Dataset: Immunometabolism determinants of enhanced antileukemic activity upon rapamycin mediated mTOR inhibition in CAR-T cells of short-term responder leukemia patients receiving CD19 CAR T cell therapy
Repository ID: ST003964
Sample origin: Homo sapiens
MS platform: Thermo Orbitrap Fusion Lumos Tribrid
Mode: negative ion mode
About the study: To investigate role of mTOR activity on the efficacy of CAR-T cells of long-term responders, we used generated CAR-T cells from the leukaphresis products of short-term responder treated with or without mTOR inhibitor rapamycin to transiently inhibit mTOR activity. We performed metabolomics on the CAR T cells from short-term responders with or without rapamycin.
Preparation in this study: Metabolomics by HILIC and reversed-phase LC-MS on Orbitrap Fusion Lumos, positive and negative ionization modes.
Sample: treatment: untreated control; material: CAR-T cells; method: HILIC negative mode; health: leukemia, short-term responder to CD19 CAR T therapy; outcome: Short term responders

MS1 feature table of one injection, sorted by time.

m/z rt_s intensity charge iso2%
249.1497 89 1.0e5 - -
297.1165 89 7.5e4 - -
269.0490 89 6.5e4 - -
287.2230 89 6.3e4 - -
295.2277 89 5.3e4 - -
339.1271 89 4.4e4 - -
283.1012 89 1.3e5 - -
355.1949 89 7.9e4 - -
116.9235 89 7.7e4 - -
122.9758 89 7.2e4 - -
269.1759 89 6.8e4 - -
394.2813 89 4.7e4 - -
278.1529 89 4.7e4 - -
196.9944 90 1.6e5 - -
156.0014 90 1.2e5 - -
288.0185 90 1.1e5 - -
256.9611 90 8.2e4 - -
173.0455 90 6.7e4 - -
120.0204 90 6.3e4 - -
128.0354 90 6.0e4 - -
297.2434 91 5.0e5 1 -
341.1792 91 2.8e5 1 -
269.0853 91 1.5e5 - -
191.1078 91 1.2e5 - -
129.0306 91 7.5e4 - -
341.2697 91 6.6e4 - -
88.0041 91 6.3e4 - -
221.0307 91 5.4e4 - -
133.9917 91 4.5e4 - -
103.0037 91 3.1e5 - -
265.1478 91 2.7e5 1 -
235.1214 91 2.2e5 - -
232.9247 91 1.4e5 - -
116.0100 91 1.2e5 - -
305.2155 91 1.0e5 - -
328.1677 91 9.0e4 - -
333.1111 91 7.1e4 - -
297.2798 91 7.1e4 - -
367.3582 91 7.0e4 - -
112.9991 91 6.8e4 - -
